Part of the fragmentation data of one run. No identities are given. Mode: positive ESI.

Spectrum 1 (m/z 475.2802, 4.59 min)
Intense (over 30%): 120.0773 229.1497. Moderate (5 to 30%): 175.1150 183.1405 185.1614 213.1549 219.1439 230.1514. Faint (up to 5%): 110.0701 116.0694 129.0988 137.0570 141.0689 166.0826 169.1286 199.1727 201.1179 217.1301 244.0839 317.1047.

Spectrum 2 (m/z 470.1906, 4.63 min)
Intense (over 30%): 402.1423 420.1541 421.1538 438.1652 468.1316. Moderate (5 to 30%): 96.0666 110.0717 120.0780 122.0653 123.0401 129.1021 158.1408 182.0881 183.1260 192.1819 197.1251 197.2326 213.1159 240.1337 266.0739 269.0979 294.1806 316.1468 323.3015 332.1353 334.1411 339.2040 354.0320 360.1343 364.1549 377.1516 402.2109 432.1135 434.1208 439.1646 450.1247.

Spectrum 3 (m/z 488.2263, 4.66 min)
Intense (over 30%): 299.0950 317.1053. Moderate (5 to 30%): 281.0844 300.0981 318.1068. Faint (up to 5%): 319.1093.

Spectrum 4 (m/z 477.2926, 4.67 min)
Intense (over 30%): 120.0762 129.0623 185.1588 213.1533 229.1482 230.1510 265.1486. Moderate (5 to 30%): 129.1002 132.0740 136.0688 147.1515 151.0518 166.0833 174.0606 181.0965 188.0646 206.0707 222.0711 228.9974 233.1622 252.0496 271.1900 283.1177 310.0197 317.1075 329.2178 366.0753 374.8154 427.0835 442.0869 443.0923 444.1105 445.0886 461.1239 462.1078 463.1285.

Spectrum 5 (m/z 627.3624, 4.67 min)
Intense (over 30%): 129.0987 136.0698 159.0764 185.1605 199.1021 215.1347 227.0953 521.2914 521.7854 624.0148. Moderate (5 to 30%): 116.0672 120.0794 130.0827 143.1097 169.0939 186.1613 189.1161 200.1042 227.1259 236.0514 279.1283 283.1318 290.1686 300.1606 300.1895 383.1932 426.2166 429.1546 454.2143 460.1183 469.2049 512.2758 512.7808 522.2875 608.2010 625.0241.

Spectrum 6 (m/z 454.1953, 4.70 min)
Intense (over 30%): 311.1010 312.1097 313.1107 329.1113 330.1186. Moderate (5 to 30%): 110.0725 120.0784 121.0812 129.1004 137.0993 146.0267 155.0365 177.1184 180.0982 183.1098 185.1612 188.0685 194.1405 197.1061 200.0593 205.0964 213.1578 227.1801 272.1643 283.1366 285.1011 293.1892 320.6975 331.0746 332.1207 338.1357 365.0795 401.0412 407.0488 433.0928 454.1930.

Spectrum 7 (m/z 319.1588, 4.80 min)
Intense (over 30%): 148.0719 166.0825 194.0759. Moderate (5 to 30%): 106.0632 134.0559 138.0872 149.0788 176.0660 195.0762 231.1433. Faint (up to 5%): 103.0508 107.0688 124.0725 132.0770 135.0650 136.0705 167.0835 178.0831 205.0924 273.1524.

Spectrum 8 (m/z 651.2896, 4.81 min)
Intense (over 30%): 337.1120 338.1173 339.1254 369.1407 371.1521 478.1844 619.2633. Moderate (5 to 30%): 110.0664 120.0792 129.0993 166.0844 169.1302 173.1229 174.0488 188.0669 217.0487 227.0944 246.0719 271.1378 289.1591 297.1188 307.1577 309.1081 312.1432 313.1095 340.1337 341.1342 370.1454 385.1294 385.1923 460.1773 479.1917 480.1962 510.2134 620.2716 651.2899.

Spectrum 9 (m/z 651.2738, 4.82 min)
Intense (over 30%): 120.0765 166.0779 307.1513 337.1035 338.1096 339.1165 340.1190 371.1436 478.1774 619.2473 620.2509. Moderate (5 to 30%): 148.0582 151.0294 159.0828 173.1223 201.1117 215.1277 217.1270 229.1089 258.1298 261.1139 271.1674 297.1035 307.1889 312.1373 313.1057 369.1288 370.1337 377.1115 385.1238 437.1482 446.1001 479.1797 510.1963 511.2057 651.2755.

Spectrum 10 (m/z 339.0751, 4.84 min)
Intense (over 30%): 189.0127 207.0236 225.0331. Moderate (5 to 30%): 107.0813 136.0297 136.0714 141.0219 145.0240 146.1065 148.1051 159.9816 165.0161 165.0545 165.0826 166.1159 185.0383 190.0183 196.0424 201.0839 204.1055 209.0162 215.1528 217.0652 222.9990 240.0665 242.0493 248.1219 252.0574 272.1207 273.0921 273.1217 278.9869 281.0425 295.0893 295.1815 319.1221.

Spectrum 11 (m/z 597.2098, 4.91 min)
Intense (over 30%): 121.0620 187.0346 295.0538 338.0580 432.1349 458.1138 460.1289. Moderate (5 to 30%): 122.0656 164.0667 269.0751 296.0567 339.0621 350.0931 433.1380 459.1167 461.1323. Faint (up to 5%): 188.0376 270.0762 277.0410 321.0343 351.0984 434.1402.

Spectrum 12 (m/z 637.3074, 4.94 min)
Intense (over 30%): 343.1564 344.1640 637.3098. Moderate (5 to 30%): 129.1018 148.0698 166.0814 173.1246 185.0913 199.1726 206.0972 213.0936 226.1456 229.1072 287.0826 299.1714 309.1347 335.2079 345.1676 468.4623 469.2439 512.2245 513.2374. Faint (up to 5%): 181.1051 183.1601 187.1394 213.1217 260.1908 263.1347 274.0651 322.1310 342.0515 360.1588 450.1327 461.2069 479.1682 481.1212.

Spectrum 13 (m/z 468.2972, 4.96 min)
Intense (over 30%): 110.0685 156.0739 468.2984. Moderate (5 to 30%): 95.0592 111.0736 120.0758 121.0847 125.0917 141.0939 157.0748 159.0899 160.0726 180.0969 181.0652 242.1112 248.1094 256.1574 263.0692 301.1070 304.1071 336.0824 344.1664 350.2006 392.0742 404.1354 417.1292 420.2756 422.2881 432.1061 433.2518 435.2369 450.0364 450.1162 466.2824. Faint (up to 5%): 191.0695 281.1828.

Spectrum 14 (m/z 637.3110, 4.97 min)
Intense (over 30%): 199.1733 343.1582 344.1647 345.1703 637.3161. Moderate (5 to 30%): 125.0658 129.1014 136.0747 155.0770 166.0807 185.1607 201.1115 212.0411 215.1337 227.1723 228.1746 232.0518 235.1395 244.0964 248.2721 257.0711 279.1599 303.1640 326.2428 369.1662 371.2166 427.2811 452.4223 460.1112 469.2441 497.2307 505.1603 512.2309 514.2567 564.1761 568.1869.

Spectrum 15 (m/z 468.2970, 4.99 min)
Intense (over 30%): 110.0698 156.0722 180.0993 450.1207 468.2941. Moderate (5 to 30%): 120.0790 121.0683 128.0938 130.0789 140.0701 157.0757 163.0752 166.0839 181.0654 188.0744 191.0311 195.0882 200.0653 200.1417 210.1408 215.0776 237.0423 255.0643 265.1556 271.1107 301.1418 309.0599 335.1311 344.1665 365.1295 388.0810 405.2123 407.1059 422.2856 432.1067 445.1499.

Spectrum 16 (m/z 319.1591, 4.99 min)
Intense (over 30%): 148.0726 166.0807 194.0754. Moderate (5 to 30%): 67.0249 93.0678 97.0267 106.0608 108.0943 114.0558 117.0687 120.0766 134.0567 135.0288 135.0628 137.0778 145.0788 148.1088 150.0942 152.0854 161.0155 163.0752 167.0814 169.1336 176.0631 195.0774 200.0136 203.0414 208.0369 220.7986 228.0823 235.0969 245.0535 253.0682 255.1500 274.8921 292.0349.

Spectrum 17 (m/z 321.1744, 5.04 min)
Intense (over 30%): 108.0786 126.0885 136.0726 150.0883 168.0978 178.0815 196.0931. Moderate (5 to 30%): 109.0827 134.0919 137.0755 148.0715 151.0930 166.0790 179.0866 197.0945 233.1617 261.1541 275.1733 285.1541. Faint (up to 5%): 120.0765 122.0920 131.0716 132.0786 143.9968 145.0758 149.0789 151.1136 167.0874 169.1019 180.0940 194.0783 234.1540 303.1683.

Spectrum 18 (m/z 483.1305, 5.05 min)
Intense (over 30%): 110.0671 120.0777 121.0638 121.1010 156.0733 159.0849 178.0424 180.0986 194.1677 212.0636 223.0712 250.0796 252.0816 268.0862 276.9790 278.0718 295.1162 296.0941 314.0960 324.0790 331.0627 357.1052 359.1606 382.0798 384.1223 393.0829 401.1110 403.1118 411.0856 420.1129 429.1027 438.2880 447.1121 448.1112 463.1082 465.1155.

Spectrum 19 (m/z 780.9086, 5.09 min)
Intense (over 30%): 173.1238 201.1169. Moderate (5 to 30%): 129.0979 145.0589 147.1080 183.1051 186.0807 187.1395 219.1004 258.1389 260.1912 273.1122 298.1661 312.1220 318.1649 330.1326 344.1368 345.1698 375.2137 384.1768 443.2148 490.2374 512.2312 530.2378 603.3206 625.3083 680.8477 681.3575 716.3974 716.4095 780.9086. Faint (up to 5%): 129.0625 197.1226 254.1425 285.1129 316.1772.

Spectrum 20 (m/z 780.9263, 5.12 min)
Intense (over 30%): 173.1270 201.1218. Moderate (5 to 30%): 129.1021 147.1114 174.1305 186.0880 197.1271 219.1071 258.1450 260.1959 273.1177 298.1716 312.1301 330.1373 343.2000 344.1428 408.1790 415.2263 443.2186 490.2464 512.2462 530.2507 542.3175 544.2757 603.3325 627.2994 643.3448 716.4137 740.3953 780.9274. Faint (up to 5%): 117.0659 128.1059 272.1289 299.1750 366.1872 429.2288.

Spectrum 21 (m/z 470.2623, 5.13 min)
Intense (over 30%): 156.0759 345.1771. Moderate (5 to 30%): 110.0714 120.0771 122.0630 125.0925 126.0927 136.0714 141.1010 163.0729 165.0538 170.0963 178.0787 180.1046 184.0767 185.0906 194.0864 199.1782 203.0695 254.0887 277.1245 300.0978 305.9906 315.2143 338.1264 343.2060 346.1802 361.0782 374.0663 391.1614 397.1109 440.3059 451.1269 451.2384 468.2020 468.3044.

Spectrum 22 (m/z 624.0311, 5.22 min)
Intense (over 30%): 622.0283. Moderate (5 to 30%): 477.9891 540.0036 558.0163. Faint (up to 5%): 331.9533 393.9688 413.9773 455.9862 475.9920 541.0029 624.0338.

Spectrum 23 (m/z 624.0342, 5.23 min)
Intense (over 30%): 622.0295. Moderate (5 to 30%): 540.0063 558.0149. Faint (up to 5%): 331.9543 393.9710 413.9774 477.9887 541.0096 624.0377.

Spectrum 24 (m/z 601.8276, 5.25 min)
Intense (over 30%): 229.1537. Moderate (5 to 30%): 104.0526 129.1017 167.0806 183.1437 197.1232 215.1375 217.1309 225.1224 226.1178 229.1167 230.1574 231.1630 244.1257 245.1262 246.1313 358.2127 360.1942 417.2139 453.7207 489.2491 506.2750. Faint (up to 5%): 120.0832 150.0847 169.1290 170.1179 185.1636 209.0895 226.1551 233.1557 301.1130 313.1851 324.0778 488.1726 522.2211 554.2728.

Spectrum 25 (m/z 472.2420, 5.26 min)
Intense (over 30%): 180.1019. Moderate (5 to 30%): 110.0740 120.0818 124.0781 129.1051 130.0555 136.0762 138.0569 139.0943 146.0599 166.0862 181.1037 185.0030 186.0942 187.0173 197.1009 209.0884 241.0772 245.1931 251.1224 266.1324 286.0721 294.1841 303.1687 304.1774 325.0925 327.2064 343.1105 347.1596 355.2134 357.0417 370.2168 377.4111 441.0574 469.3109 470.1812.

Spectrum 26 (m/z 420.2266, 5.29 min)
Intense (over 30%): 295.1426. Moderate (5 to 30%): 120.0788 122.0643 126.0900 130.0641 142.0851 160.0764 164.2147 166.0846 178.0561 199.1102 211.0647 222.9016 223.8731 232.0631 236.1629 246.1077 294.1345 295.1945 296.1478 297.1508 299.1479 306.1508 341.3194 356.1844 383.1030 384.0644 384.0995 384.8032 386.1018 387.0837 401.1160 402.0649 402.1095 403.0661 418.2571.

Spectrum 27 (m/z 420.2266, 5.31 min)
Intense (over 30%): 295.1426 296.1484 402.0569 403.0592. Moderate (5 to 30%): 120.0823 126.0548 138.1231 149.1340 151.0235 157.0706 158.0958 169.1289 180.1103 198.1437 211.0735 214.0497 227.0998 242.0922 245.0797 247.1566 256.0221 264.1080 267.0693 297.1461 297.2160 315.0981 324.0382 341.2040 376.2689 383.4047 384.0644 384.0988 387.2090 395.2175 402.1065 420.2300.

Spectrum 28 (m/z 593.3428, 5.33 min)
Intense (over 30%): 343.1723 344.1784. Moderate (5 to 30%): 345.1817 466.2421 467.2477 468.2574 469.2653 591.3314 593.3439. Faint (up to 5%): 285.1690 336.0562 346.1833 470.2711.

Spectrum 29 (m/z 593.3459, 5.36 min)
Intense (over 30%): 343.1726 344.1794. Moderate (5 to 30%): 345.1824 468.2585 469.2633 591.3279 593.3449. Faint (up to 5%): 346.1853 466.2420 467.2478 470.2700.

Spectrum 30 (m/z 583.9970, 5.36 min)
Intense (over 30%): 110.0741 143.1204 147.1142 171.1168 229.1219 248.1642 300.1595 345.2206 346.2229. Moderate (5 to 30%): 86.0984 120.0829 136.0801 144.1241 157.1344 159.0791 180.0837 183.1171 194.1226 199.1093 199.1818 201.1269 225.1047 235.0848 247.1088 253.0953 314.1102 340.1247 347.2239 365.2313 366.1772 413.2446 453.2168 470.2580 522.7775 563.2640 575.3187.

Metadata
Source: Homo sapiens
Instrument: maXis
Preparation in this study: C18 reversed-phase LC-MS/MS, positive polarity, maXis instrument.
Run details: material: stool; method: C18 LC-MS/MS, positive mode, maXis; clinical group: inflammatory bowel disease
Title: IBD Biobank Stool Samples - C18-LC-MS/MS Positive Polarity
